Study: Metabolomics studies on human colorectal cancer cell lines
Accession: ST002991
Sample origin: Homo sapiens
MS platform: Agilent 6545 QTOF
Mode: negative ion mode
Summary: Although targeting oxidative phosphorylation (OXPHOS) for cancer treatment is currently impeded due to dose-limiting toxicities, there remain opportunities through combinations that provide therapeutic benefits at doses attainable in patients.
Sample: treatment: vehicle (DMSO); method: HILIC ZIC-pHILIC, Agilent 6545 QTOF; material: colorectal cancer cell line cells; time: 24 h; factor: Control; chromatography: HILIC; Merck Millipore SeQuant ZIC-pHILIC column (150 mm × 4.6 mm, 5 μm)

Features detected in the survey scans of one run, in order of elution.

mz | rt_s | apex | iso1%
326.031 | 1713 | 2.7e3 | -
156.946 | 1714 | 1.0e4 | -
310.921 | 1714 | 6.7e3 | -
370.889 | 1714 | 2.5e3 | -
234.923 | 1716 | 9.3e3 | -
166.070 | 1716 | 2.2e3 | -
417.095 | 1716 | 7.4e3 | -
156.959 | 1716 | 4.9e3 | -
262.144 | 1720 | 2.6e3 | -
313.930 | 1720 | 4.0e3 | -
99.926 | 1720 | 3.7e3 | -
313.951 | 1720 | 2.1e3 | -
116.941 | 1721 | 7.0e3 | -
233.020 | 1721 | 5.1e3 | -
61.989 | 1721 | 4.3e3 | -
61.999 | 1721 | 2.7e3 | -
260.128 | 1721 | 2.3e3 | -
223.188 | 1722 | 9.9e3 | -
467.139 | 1722 | 9.9e3 | 31
188.981 | 1722 | 9.6e3 | -
180.989 | 1722 | 9.6e3 | -
350.859 | 1722 | 8.8e3 | -
361.999 | 1722 | 8.6e3 | -
208.934 | 1722 | 8.4e3 | -
238.996 | 1722 | 7.9e3 | -
93.035 | 1722 | 7.6e3 | -
411.111 | 1722 | 6.8e3 | -
176.912 | 1722 | 6.8e3 | -
286.911 | 1722 | 6.7e3 | -
267.179 | 1722 | 6.6e3 | -
131.006 | 1722 | 6.4e3 | -
441.125 | 1722 | 6.3e3 | 42
293.196 | 1722 | 6.2e3 | -
181.006 | 1722 | 5.4e3 | -
240.178 | 1722 | 5.1e3 | -
362.021 | 1722 | 5.1e3 | -
192.911 | 1722 | 4.9e3 | -
350.881 | 1722 | 4.5e3 | -
188.997 | 1722 | 4.4e3 | -
414.123 | 1722 | 4.3e3 | -
244.987 | 1722 | 4.1e3 | -
93.047 | 1722 | 3.6e3 | -
288.908 | 1722 | 3.5e3 | -
545.108 | 1722 | 3.4e3 | -
200.986 | 1722 | 3.4e3 | -
139.999 | 1722 | 3.0e3 | -
192.928 | 1722 | 2.9e3 | -
286.931 | 1722 | 2.8e3 | -
334.544 | 1722 | 2.8e3 | -
128.997 | 1722 | 2.5e3 | -
225.148 | 1722 | 2.4e3 | -
322.976 | 1722 | 2.4e3 | -
343.057 | 1722 | 2.2e3 | -
338.972 | 1723 | 1.0e4 | -
388.891 | 1723 | 9.8e3 | -
288.995 | 1723 | 7.8e3 | -
436.084 | 1723 | 7.7e3 | -
231.004 | 1723 | 7.6e3 | -
388.966 | 1723 | 6.4e3 | -
466.867 | 1723 | 6.2e3 | -
268.162 | 1723 | 4.8e3 | -
294.980 | 1723 | 4.5e3 | -
199.006 | 1723 | 4.3e3 | -
172.007 | 1723 | 3.5e3 | -
376.857 | 1723 | 3.5e3 | -
92.996 | 1723 | 3.4e3 | -
438.964 | 1723 | 3.3e3 | -
388.989 | 1723 | 3.3e3 | -
156.995 | 1723 | 3.1e3 | -
295.001 | 1723 | 3.0e3 | -
488.960 | 1723 | 2.4e3 | -
587.853 | 1723 | 6.5e3 | -
512.864 | 1723 | 5.4e3 | -
509.871 | 1723 | 4.3e3 | -
344.998 | 1723 | 3.3e3 | -
210.930 | 1723 | 3.1e3 | -
228.990 | 1723 | 3.1e3 | -
331.000 | 1723 | 2.4e3 | -
138.942 | 1723 | 2.2e3 | -
655.796 | 1724 | 1.0e4 | -
95.992 | 1724 | 9.7e3 | -
413.822 | 1724 | 9.2e3 | -
614.837 | 1724 | 8.7e3 | 49
491.855 | 1724 | 7.7e3 | -
856.754 | 1724 | 7.4e3 | 63
770.794 | 1724 | 7.4e3 | 64
606.854 | 1724 | 7.3e3 | 42
77.970 | 1724 | 7.3e3 | -
551.821 | 1724 | 7.1e3 | -
796.787 | 1724 | 7.0e3 | 55
432.885 | 1724 | 6.7e3 | -
594.776 | 1724 | 6.6e3 | -
379.908 | 1724 | 6.4e3 | -
734.772 | 1724 | 6.3e3 | 59
478.838 | 1724 | 6.3e3 | -
214.913 | 1724 | 6.2e3 | -
417.872 | 1724 | 6.2e3 | -
569.837 | 1724 | 5.9e3 | -
257.942 | 1724 | 5.9e3 | -
637.784 | 1724 | 5.7e3 | -
691.818 | 1724 | 5.7e3 | -
751.787 | 1724 | 5.7e3 | -
683.819 | 1724 | 5.4e3 | -
353.879 | 1724 | 5.4e3 | -
613.838 | 1724 | 5.2e3 | -
874.764 | 1724 | 5.2e3 | 74
665.826 | 1724 | 5.2e3 | -
388.912 | 1724 | 5.2e3 | -
259.939 | 1724 | 5.1e3 | -
684.820 | 1724 | 5.0e3 | -
698.805 | 1724 | 4.6e3 | -
511.865 | 1724 | 4.5e3 | -
603.815 | 1724 | 4.5e3 | -
594.827 | 1724 | 4.4e3 | -
630.802 | 1724 | 4.4e3 | -
281.003 | 1724 | 4.3e3 | -
294.983 | 1724 | 4.3e3 | -
576.820 | 1724 | 4.2e3 | -
908.744 | 1724 | 4.0e3 | -
448.848 | 1724 | 3.9e3 | -
77.981 | 1724 | 3.9e3 | -
612.788 | 1724 | 3.9e3 | -
78.978 | 1724 | 3.8e3 | -
516.796 | 1724 | 3.7e3 | -
934.731 | 1724 | 3.6e3 | 61
276.931 | 1724 | 3.6e3 | -
873.765 | 1724 | 3.5e3 | -
848.770 | 1724 | 3.5e3 | -
810.841 | 1724 | 3.4e3 | -
550.768 | 1724 | 3.2e3 | -
275.880 | 1724 | 3.1e3 | -
466.892 | 1724 | 2.9e3 | -
340.894 | 1724 | 2.7e3 | -
804.772 | 1725 | 9.9e3 | 62
490.800 | 1725 | 9.3e3 | 43
681.792 | 1725 | 8.8e3 | -
760.766 | 1725 | 8.7e3 | 61
726.796 | 1725 | 8.2e3 | 59
718.808 | 1725 | 8.2e3 | 52
882.750 | 1725 | 7.9e3 | 72
803.776 | 1725 | 7.0e3 | -
604.813 | 1725 | 6.9e3 | 49
197.958 | 1725 | 6.9e3 | -
744.802 | 1725 | 6.8e3 | 47
543.849 | 1725 | 6.2e3 | -
78.968 | 1725 | 6.0e3 | -
881.752 | 1725 | 6.0e3 | -
380.925 | 1725 | 5.7e3 | -
725.797 | 1725 | 5.6e3 | -
759.769 | 1725 | 5.6e3 | -
516.854 | 1725 | 5.5e3 | -
561.856 | 1725 | 5.4e3 | -
318.907 | 1725 | 5.4e3 | -
960.725 | 1725 | 5.2e3 | 65
855.756 | 1725 | 4.7e3 | -
559.808 | 1725 | 4.7e3 | -
830.764 | 1725 | 4.6e3 | 58
838.745 | 1725 | 4.4e3 | -
647.819 | 1725 | 4.4e3 | -
795.789 | 1725 | 4.4e3 | -
639.821 | 1725 | 4.3e3 | -
900.756 | 1725 | 4.2e3 | -
362.894 | 1725 | 4.2e3 | -
864.740 | 1725 | 4.2e3 | -
717.810 | 1725 | 4.0e3 | -
769.795 | 1725 | 3.7e3 | -
822.778 | 1725 | 3.7e3 | -
379.930 | 1725 | 3.6e3 | -
959.727 | 1725 | 3.6e3 | -
620.825 | 1725 | 3.5e3 | -
776.781 | 1725 | 3.4e3 | -
522.845 | 1725 | 3.4e3 | -
986.722 | 1725 | 3.2e3 | -
786.763 | 1725 | 3.2e3 | -
438.878 | 1725 | 3.1e3 | -
743.798 | 1725 | 3.1e3 | -
664.782 | 1725 | 3.0e3 | -
317.890 | 1725 | 2.7e3 | -
680.793 | 1725 | 2.7e3 | -
710.821 | 1725 | 2.5e3 | -
200.952 | 1725 | 2.5e3 | -
312.903 | 1725 | 9.4e3 | -
233.942 | 1725 | 9.0e3 | -
115.934 | 1725 | 7.3e3 | -
132.923 | 1725 | 7.2e3 | -
311.922 | 1725 | 7.0e3 | -
178.911 | 1725 | 6.9e3 | -
621.852 | 1725 | 6.0e3 | -
210.901 | 1725 | 5.4e3 | -
288.877 | 1725 | 4.2e3 | -
100.946 | 1725 | 3.9e3 | -
132.938 | 1725 | 3.9e3 | -
295.889 | 1725 | 3.4e3 | -
483.880 | 1725 | 3.4e3 | -
199.954 | 1725 | 3.4e3 | -
214.931 | 1725 | 3.3e3 | -
276.880 | 1725 | 3.0e3 | -
242.960 | 1726 | 1.0e4 | -
100.934 | 1726 | 8.6e3 | -
242.979 | 1726 | 5.5e3 | -
